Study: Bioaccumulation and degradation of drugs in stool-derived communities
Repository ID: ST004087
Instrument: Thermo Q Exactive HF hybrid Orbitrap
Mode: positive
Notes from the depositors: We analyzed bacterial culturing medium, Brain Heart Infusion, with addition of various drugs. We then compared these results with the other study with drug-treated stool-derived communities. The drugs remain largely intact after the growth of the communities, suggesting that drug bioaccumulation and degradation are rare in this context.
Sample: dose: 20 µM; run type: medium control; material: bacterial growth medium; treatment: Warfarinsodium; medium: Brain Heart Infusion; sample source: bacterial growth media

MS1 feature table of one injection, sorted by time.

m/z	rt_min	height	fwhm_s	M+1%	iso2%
366.225	2.02	5.3e5	2	-	-
148.060	2.02	3.9e5	6	-	-
453.282	2.02	3.8e5	2	-	-
329.255	2.02	3.2e5	2	-	-
86.097	2.03	4.8e6	7	6	-
489.365	2.03	3.7e6	2	30	-
61.296	2.03	1.8e6	3	-	-
61.297	2.03	1.4e6	3	-	-
374.171	2.03	1.2e6	4	-	-
127.087	2.03	1.1e6	2	-	-
328.166	2.03	1.1e6	3	25	-
246.183	2.03	1.1e6	3	-	-
531.329	2.03	8.8e5	3	25	-
561.313	2.03	8.6e5	3	24	-
429.307	2.03	7.1e5	4	-	-
267.169	2.03	6.6e5	4	-	-
345.111	2.03	6.0e5	3	-	-
152.071	2.03	4.6e5	2	-	-
165.114	2.03	4.6e5	3	-	-
289.223	2.03	3.6e5	2	-	-
386.137	2.03	3.1e5	3	-	-
303.239	2.04	2.6e6	3	16	-
131.118	2.04	1.9e6	4	-	-
287.142	2.04	9.0e5	3	-	-
240.102	2.04	5.7e5	2	-	-
692.398	2.04	5.4e5	3	44	-
137.071	2.04	5.1e5	3	-	-
717.455	2.04	4.7e5	2	-	-
199.071	2.04	4.6e5	5	-	-
251.114	2.04	4.4e5	2	-	-
301.155	2.04	4.4e5	5	-	-
408.249	2.04	4.3e5	5	-	-
259.129	2.04	4.1e5	4	-	-
585.324	2.04	3.5e5	2	-	-
118.317	2.04	3.4e5	3	-	-
228.171	2.04	1.3e6	2	-	-
540.376	2.04	1.0e6	3	37	-
327.239	2.04	7.9e5	3	-	-
644.413	2.04	7.5e5	3	41	-
332.208	2.04	7.4e5	2	-	-
348.156	2.04	6.8e5	2	-	-
166.134	2.04	6.5e5	5	-	-
228.123	2.04	4.1e5	2	-	-
244.097	2.04	3.9e5	2	-	-
98.830	2.04	3.8e5	4	-	-
410.210	2.04	3.6e5	2	-	-
378.239	2.05	3.7e6	3	22	-
452.251	2.05	1.9e6	5	22	-
232.118	2.05	1.2e6	3	11	23
401.276	2.05	1.2e6	3	18	-
303.134	2.05	1.1e6	2	-	-
496.324	2.05	1.0e6	2	26	-
126.078	2.05	6.9e5	2	-	-
233.059	2.05	5.9e5	5	-	-
436.292	2.05	4.7e5	2	-	-
417.250	2.05	4.7e5	6	-	-
604.370	2.05	3.9e5	2	-	-
208.108	2.05	3.3e5	2	-	-
498.329	2.06	1.7e6	3	29	-
249.090	2.06	1.4e6	2	-	-
445.245	2.06	1.3e6	5	51	-
392.182	2.06	6.1e5	2	-	-
158.081	2.06	6.0e5	6	-	-
523.361	2.06	5.4e5	2	-	-
228.098	2.06	5.1e5	3	-	-
225.160	2.06	4.2e5	3	-	-
316.187	2.06	3.7e5	7	-	-
243.080	2.06	3.3e5	4	-	-
180.102	2.06	3.2e5	3	-	-
194.092	2.06	4.2e6	3	12	-
268.129	2.06	2.2e6	2	14	-
101.071	2.06	6.5e5	12	-	-
324.146	2.06	5.3e5	2	-	-
684.372	2.06	4.3e5	2	53	-
678.419	2.06	4.2e5	3	-	-
301.249	2.06	4.2e5	2	-	-
435.260	2.06	4.1e5	2	-	-
240.123	2.06	3.6e5	3	-	-
140.071	2.07	2.6e6	2	9	-
192.087	2.07	1.5e6	3	-	-
174.124	2.07	1.3e6	3	-	-
151.087	2.07	1.1e6	2	-	-
359.208	2.07	6.3e5	3	-	-
157.097	2.07	4.6e5	3	-	-
273.144	2.07	4.5e5	4	-	-
296.197	2.07	3.6e5	5	-	-
352.166	2.07	3.4e5	2	-	-
171.113	2.08	3.1e6	2	-	-
113.071	2.08	1.8e6	2	-	-
210.113	2.08	1.6e6	3	-	-
155.118	2.08	1.3e6	2	-	-
282.192	2.08	1.1e6	2	-	-
239.085	2.08	1.1e6	2	-	-
106.087	2.08	1.0e6	2	-	-
185.128	2.08	7.9e5	3	-	-
414.223	2.08	7.8e5	2	-	-
238.119	2.08	7.8e5	2	-	-
154.109	2.08	6.3e5	2	-	-
172.108	2.08	5.7e5	3	-	-
126.091	2.08	4.3e5	2	-	-
429.235	2.08	4.0e5	7	-	-
150.066	2.08	3.7e5	2	-	-
149.107	2.08	3.3e5	2	-	-
231.170	2.08	3.3e5	10	-	-
288.101	2.08	3.2e5	2	-	-
636.339	2.08	4.8e6	3	36	9
314.092	2.08	4.0e6	3	12	-
377.146	2.08	2.5e6	2	15	-
273.127	2.08	2.4e6	3	11	-
319.166	2.08	1.5e6	3	-	-
172.097	2.08	1.3e6	3	-	-
270.218	2.08	9.8e5	2	-	-
415.292	2.08	8.3e5	4	21	-
143.118	2.08	7.9e5	3	-	-
532.313	2.08	7.6e5	2	-	-
285.155	2.08	4.9e5	2	-	-
708.429	2.08	4.7e5	3	-	-
539.253	2.08	4.0e5	2	-	-
388.292	2.09	1.5e6	3	18	-
176.128	2.09	1.2e6	2	-	-
337.223	2.09	8.0e5	3	-	-
251.139	2.09	6.1e5	4	-	-
459.263	2.09	5.0e5	8	-	-
643.382	2.09	4.8e5	2	-	-
304.202	2.09	4.3e5	2	-	-
205.097	2.09	3.5e5	4	-	-
132.113	2.10	4.6e6	2	-	-
252.182	2.10	1.4e6	2	-	-
159.113	2.10	1.3e6	2	-	-
215.139	2.10	1.3e6	3	-	-
199.144	2.10	1.2e6	5	-	-
147.076	2.10	8.3e5	2	-	-
218.139	2.10	8.0e5	2	-	-
447.260	2.10	6.9e5	7	-	-
280.166	2.10	6.5e5	5	-	-
226.155	2.10	6.3e5	2	-	-
154.098	2.10	5.8e5	2	-	-
355.187	2.10	4.8e5	5	-	-
244.129	2.10	3.7e5	3	-	-
292.177	2.10	3.3e5	4	-	-
485.345	2.10	4.0e6	2	18	-
269.088	2.10	3.8e6	3	14	-
231.116	2.10	2.9e6	9	-	-
213.087	2.10	1.2e6	3	-	-
247.129	2.10	6.6e5	5	-	-
301.224	2.10	6.0e5	2	-	-
400.292	2.10	4.6e5	9	-	-
407.239	2.11	3.2e6	3	13	-
110.071	2.11	2.9e6	2	-	-
564.351	2.11	2.6e6	2	-	-
443.250	2.11	1.8e6	2	-	-
503.200	2.11	1.7e6	2	43	-
256.202	2.11	1.6e6	2	-	-
576.350	2.11	9.0e5	2	-	-
739.413	2.11	9.0e5	2	-	-
449.274	2.11	8.9e5	3	-	-
673.319	2.11	7.9e5	3	-	-
134.118	2.11	5.4e5	3	-	-
385.208	2.11	4.1e5	13	-	-
214.155	2.11	4.0e5	3	-	-
217.108	2.11	3.4e5	6	-	-
234.112	2.12	2.1e6	2	-	-
562.335	2.12	1.6e6	2	32	-
82.054	2.12	1.0e6	2	-	-
207.124	2.12	7.5e5	2	-	-
234.105	2.12	6.4e5	1	-	-
482.297	2.12	5.0e5	2	-	-
149.023	2.12	4.8e5	26	-	-
465.248	2.12	4.6e5	2	-	-
154.074	2.12	3.3e5	4	-	-
238.191	2.12	2.6e6	2	21	-
649.332	2.12	1.3e6	3	-	-
150.078	2.12	8.7e5	2	-	-
790.413	2.12	8.5e5	7	-	-
287.171	2.12	8.1e5	2	-	-
387.260	2.12	7.2e5	3	-	-
674.322	2.12	5.6e5	2	-	-
69.706	2.12	4.7e5	3	-	-
665.306	2.12	3.9e5	3	-	-
156.835	2.12	3.6e5	4	-	-
169.097	2.13	2.3e6	2	-	-
386.276	2.13	8.3e5	5	-	-
314.179	2.13	7.5e5	4	-	-
544.314	2.13	7.4e5	2	-	-
69.705	2.13	6.5e5	4	-	-
282.181	2.13	6.1e5	1	-	-
226.119	2.13	4.3e5	2	-	-
191.093	2.13	3.7e5	2	-	-
210.124	2.13	3.6e5	4	-	-
266.102	2.13	3.5e5	2	-	-
512.345	2.13	3.3e5	6	-	-
140.090	2.14	4.4e6	2	-	-
324.146	2.14	3.6e6	2	18	-
195.161	2.14	3.4e6	2	12	-
83.050	2.14	3.1e6	2	-	-
224.176	2.14	2.7e6	2	-	-
344.182	2.14	2.1e6	2	-	-
207.113	2.14	1.5e6	2	-	-
350.207	2.14	9.2e5	2	-	-
67.547	2.14	8.6e5	3	-	-
694.414	2.14	8.2e5	2	-	-
271.190	2.14	7.7e5	2	-	-
364.223	2.14	7.0e5	2	-	-
431.232	2.14	6.8e5	6	-	-
67.548	2.14	6.5e5	2	-	-
176.082	2.14	6.0e5	2	-	-
394.234	2.14	5.9e5	3	-	-
137.071	2.14	5.7e5	2	-	-
275.106	2.14	5.2e5	3	-	-
297.127	2.15	2.4e6	3	-	-
183.113	2.15	1.7e6	3	-	-
528.249	2.15	1.6e6	3	-	-
754.450	2.15	8.4e5	2	-	-
118.098	2.15	7.1e5	2	-	-
396.224	2.15	5.8e5	2	-	-
273.145	2.15	5.8e5	3	-	-
304.166	2.15	1.8e6	2	-	-
294.168	2.15	1.7e6	2	-	-
202.155	2.15	1.1e6	3	-	-
214.107	2.15	7.9e5	3	-	-
680.398	2.15	6.3e5	3	-	-
791.416	2.15	4.2e5	6	-	-
484.313	2.15	3.9e5	2	-	-
293.172	2.16	3.0e6	2	-	-
257.101	2.16	2.5e6	2	-	-
242.113	2.16	1.4e6	4	-	-
335.044	2.16	1.3e6	2	-	-
76.076	2.16	1.2e6	2	-	-
513.269	2.16	1.0e6	2	-	-
273.075	2.16	9.5e5	2	-	-
479.287	2.16	7.9e5	3	-	-
346.161	2.16	7.3e5	2	-	-
497.345	2.16	6.1e5	3	-	-
273.218	2.16	4.6e5	2	-	-
238.155	2.16	3.9e5	5	-	-
725.399	2.17	3.7e6	2	37	-
524.344	2.17	2.9e6	3	35	-
360.195	2.17	2.7e6	8	18	-
229.155	2.17	1.9e6	3	-	-
173.129	2.17	1.8e6	3	-	-
326.171	2.17	1.3e6	7	-	-
550.335	2.17	1.2e6	3	-	-
158.096	2.17	1.1e6	2	-	-
549.340	2.17	1.1e6	2	-	-
117.102	2.17	9.9e5	3	-	-
673.404	2.17	7.8e5	2	-	-
217.154	2.17	7.6e5	3	-	-
413.276	2.17	7.5e5	4	30	-
223.144	2.17	6.4e5	4	-	-
253.118	2.17	6.2e5	5	-	-
170.081	2.17	5.4e5	3	-	-
271.140	2.17	5.3e5	3	-	-
507.209	2.17	4.9e5	5	-	-
546.327	2.17	4.3e5	3	-	-
157.134	2.17	4.3e5	3	-	-
414.188	2.17	3.6e5	5	-	-
109.821	2.17	3.2e5	2	-	-
560.283	2.17	3.2e5	3	-	-
386.168	2.17	2.8e6	2	-	-
581.366	2.17	2.1e6	3	29	-
235.097	2.17	2.0e6	3	-	-
399.260	2.17	1.5e6	5	15	-
422.240	2.17	1.3e6	2	-	-
126.066	2.17	1.3e6	3	-	-
657.397	2.17	1.2e6	3	37	-
374.276	2.17	1.1e6	2	-	-
171.113	2.17	6.8e5	3	-	-
616.381	2.17	6.8e5	2	-	-
792.440	2.17	6.3e5	1	-	-
401.276	2.17	6.1e5	4	-	-
461.243	2.17	6.0e5	4	-	-
253.154	2.17	5.3e5	5	-	-
122.820	2.17	4.7e5	2	-	-
314.149	2.17	4.4e5	3	-	-
255.134	2.17	4.3e5	5	-	-
286.176	2.17	4.1e5	5	-	-
329.208	2.17	4.0e5	2	-	-
425.276	2.17	3.6e5	3	-	-
224.151	2.17	3.4e5	2	-	-
220.108	2.17	3.4e5	3	-	-
401.218	2.17	3.3e5	3	-	-
362.208	2.18	4.8e6	3	18	-
631.320	2.18	2.6e6	2	29	-
221.103	2.18	2.2e6	3	-	-
282.156	2.18	1.2e6	3	-	-
225.160	2.18	9.9e5	3	-	-
498.329	2.18	4.5e5	3	-	-
60.547	2.18	3.8e5	3	-	-
243.183	2.18	3.7e5	3	-	-
267.116	2.18	3.4e5	2	-	-
393.236	2.19	3.8e6	2	-	-
276.171	2.19	3.7e6	2	-	-
638.387	2.19	2.1e6	2	-	-
305.150	2.19	1.3e6	2	-	-
602.366	2.19	1.2e6	3	-	-
259.165	2.19	1.2e6	2	-	-
433.245	2.19	9.7e5	4	24	-
399.273	2.19	7.9e5	2	-	-
315.192	2.19	7.8e5	3	-	-
181.072	2.19	6.6e5	1	-	-
228.069	2.19	6.3e5	2	-	-
419.190	2.19	6.1e5	2	-	-
317.171	2.19	5.4e5	2	-	-
60.546	2.19	5.4e5	3	-	-
519.293	2.19	4.8e5	2	-	-
436.219	2.19	4.3e5	2	-	-
213.123	2.19	4.4e6	3	11	-
207.088	2.19	3.5e6	2	-	-
115.087	2.19	3.3e6	2	-	-
229.064	2.19	3.3e6	2	-	-
455.262	2.19	3.0e6	2	26	-
303.106	2.19	2.8e6	2	-	-
153.054	2.19	2.4e6	2	-	-
376.160	2.19	1.7e6	3	-	-
258.109	2.19	1.6e6	2	-	-
210.160	2.19	1.2e6	2	-	-
461.334	2.19	1.2e6	2	-	-
181.097	2.19	1.1e6	3	-	-
378.166	2.19	1.0e6	3	-	-
355.161	2.19	9.7e5	2	-	-
240.123	2.19	7.1e5	3	-	-
349.176	2.19	6.8e5	3	-	-
618.361	2.19	6.6e5	2	-	-
210.135	2.19	6.5e5	2	-	-
321.145	2.19	6.5e5	2	-	-
150.058	2.19	6.1e5	14	-	-
99.301	2.19	6.0e5	3	-	-
170.092	2.19	5.9e5	2	-	-
172.956	2.19	5.6e5	3	-	-
441.246	2.19	5.0e5	2	-	-
135.030	2.19	4.9e5	2	-	-
724.401	2.19	4.5e5	3	-	-
339.166	2.19	4.4e5	3	-	-
62.036	2.19	4.2e5	3	-	-
251.114	2.20	3.3e6	2	-	-
185.128	2.20	2.1e6	2	10	-
239.139	2.20	1.6e6	2	16	-
240.171	2.20	1.3e6	2	-	-
271.165	2.20	1.2e6	2	-	-
225.087	2.20	1.2e6	2	-	-
268.104	2.20	1.2e6	2	-	-
236.176	2.20	1.0e6	2	-	-
88.076	2.20	1.0e6	2	-	-
428.251	2.20	1.0e6	2	-	-
335.146	2.20	9.0e5	2	-	-
441.223	2.20	9.0e5	4	-	-
547.298	2.20	8.6e5	3	-	-
358.208	2.20	7.4e5	2	-	-
302.171	2.20	7.2e5	3	-	-
182.081	2.20	7.0e5	3	-	-
259.129	2.20	6.7e5	4	-	-
185.092	2.20	6.7e5	2	-	-
351.202	2.20	6.5e5	2	-	-
477.271	2.20	5.4e5	4	-	-
379.197	2.20	5.2e5	2	-	-
415.219	2.20	5.0e5	4	-	-
322.140	2.20	4.7e5	2	-	-
99.303	2.20	4.5e5	2	-	-
350.207	2.20	4.5e5	3	-	-
264.244	2.20	3.7e5	2	-	-
720.382	2.20	3.7e5	2	-	-
588.306	2.20	3.4e5	2	-	-
228.135	2.20	3.2e5	4	-	-
304.166	2.21	4.8e6	2	17	-
404.133	2.21	2.6e6	2	17	-
358.143	2.21	2.0e6	4	17	-
604.345	2.21	1.9e6	2	29	-
346.234	2.21	1.1e6	4	-	-
209.129	2.21	1.1e6	6	-	-
140.082	2.21	1.0e6	2	-	-
429.235	2.21	8.9e5	2	-	-
258.134	2.21	8.6e5	3	-	-
279.668	2.21	7.7e5	2	-	-
241.155	2.21	6.4e5	4	-	-
250.119	2.21	6.1e5	2	-	-
123.055	2.21	5.1e5	6	-	-
232.129	2.21	5.0e5	4	-	-
190.108	2.21	4.7e5	2	-	-
183.076	2.21	4.6e5	2	-	-
392.218	2.21	4.5e5	2	-	-
273.156	2.21	4.0e5	2	-	-
171.076	2.21	3.5e5	2	-	-
188.139	2.21	3.4e5	2	-	-
689.435	2.22	2.8e6	3	38	8
344.182	2.22	2.7e6	2	16	-
235.075	2.22	2.0e6	3	9	-
345.221	2.22	1.6e6	2	49	-
225.123	2.22	1.3e6	3	-	-
317.182	2.22	1.1e6	3	-	-
484.313	2.22	7.6e5	2	-	-
193.097	2.22	7.4e5	2	-	-
199.108	2.22	5.1e5	4	-	-
132.572	2.22	4.4e5	2	-	-
189.123	2.22	4.4e5	5	-	-
132.575	2.22	3.2e5	2	-	-
368.218	2.22	3.2e5	4	-	-
86.097	2.22	4.0e6	3	6	-
203.129	2.22	1.0e6	2	-	-
232.168	2.22	7.4e5	4	-	-
162.076	2.22	7.0e5	4	-	-
